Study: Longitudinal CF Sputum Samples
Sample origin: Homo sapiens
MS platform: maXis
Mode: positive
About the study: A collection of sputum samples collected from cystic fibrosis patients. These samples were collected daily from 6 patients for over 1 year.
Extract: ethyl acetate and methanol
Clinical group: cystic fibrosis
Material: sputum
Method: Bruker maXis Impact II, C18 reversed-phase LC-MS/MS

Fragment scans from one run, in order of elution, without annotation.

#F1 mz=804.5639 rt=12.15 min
# Mass	Relative
146.9816	137
184.0728	999
185.0779	108
603.5275	65
621.4807	57
625.5154	115
745.4988	55
749.5036	122
801.6580	50
802.5772	57

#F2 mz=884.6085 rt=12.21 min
# Mass	Relative
181.0849	66
184.0746	551
185.0709	57
385.1872	59
523.3165	59
816.5828	57
818.6051	62
881.7209	56
882.7260	118
884.6052	999

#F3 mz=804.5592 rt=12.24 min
# Mass	Relative
146.9824	108
184.0731	999
185.0753	69
361.2772	48
621.4781	93
625.5122	136
745.4780	140
749.5098	173
761.5460	52
802.6412	73

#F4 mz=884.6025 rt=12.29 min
# Mass	Relative
104.1040	91
137.0564	163
146.9850	104
181.1221	88
184.0724	916
187.0962	85
229.1561	120
466.3710	102
675.6403	107
884.6004	999

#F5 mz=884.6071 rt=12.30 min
# Mass	Relative
184.0744	787
185.0783	110
728.5167	87
751.5798	88
818.5997	164
822.6528	108
880.7039	205
881.6172	88
882.7268	97
884.6059	999

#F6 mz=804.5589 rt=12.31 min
# Mass	Relative
146.9807	133
184.0739	999
185.0770	73
603.5414	46
621.5063	36
623.4906	31
625.5178	122
745.4867	56
749.5086	109
802.6672	42

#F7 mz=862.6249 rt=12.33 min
# Mass	Relative
146.9808	198
184.0748	999
185.0734	255
264.2648	226
520.5098	701
522.5316	197
540.5349	477
792.5825	264
793.6005	216
859.5974	222

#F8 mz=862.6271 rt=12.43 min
# Mass	Relative
184.0733	999
264.2680	344
520.5121	495
521.5142	210
522.5208	254
540.5351	210
677.5395	237
792.5876	254
794.5991	255
860.6318	211

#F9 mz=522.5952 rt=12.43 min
# Mass	Relative
95.0869	92
165.0905	96
195.0969	103
223.0937	137
237.1240	94
273.1859	89
277.1780	133
298.3482	121
361.2837	82
522.5927	999

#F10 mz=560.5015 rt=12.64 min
# Mass	Relative
138.0695	81
155.0642	94
165.0865	131
177.0799	80
179.0741	114
181.0898	81
315.2678	77
457.2587	84
503.4323	89
560.4954	999

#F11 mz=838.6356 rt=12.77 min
# Mass	Relative
146.9830	112
184.0720	999
652.6030	81
776.5899	131
777.5934	88
778.6073	131
835.5975	100
835.6605	95
836.6165	88
836.6702	76

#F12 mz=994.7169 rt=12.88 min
# Mass	Relative
123.0420	35
253.0909	44
599.5024	30
637.3531	36
671.6760	51
715.5483	34
766.5644	106
782.5758	130
992.6922	108
994.7169	999
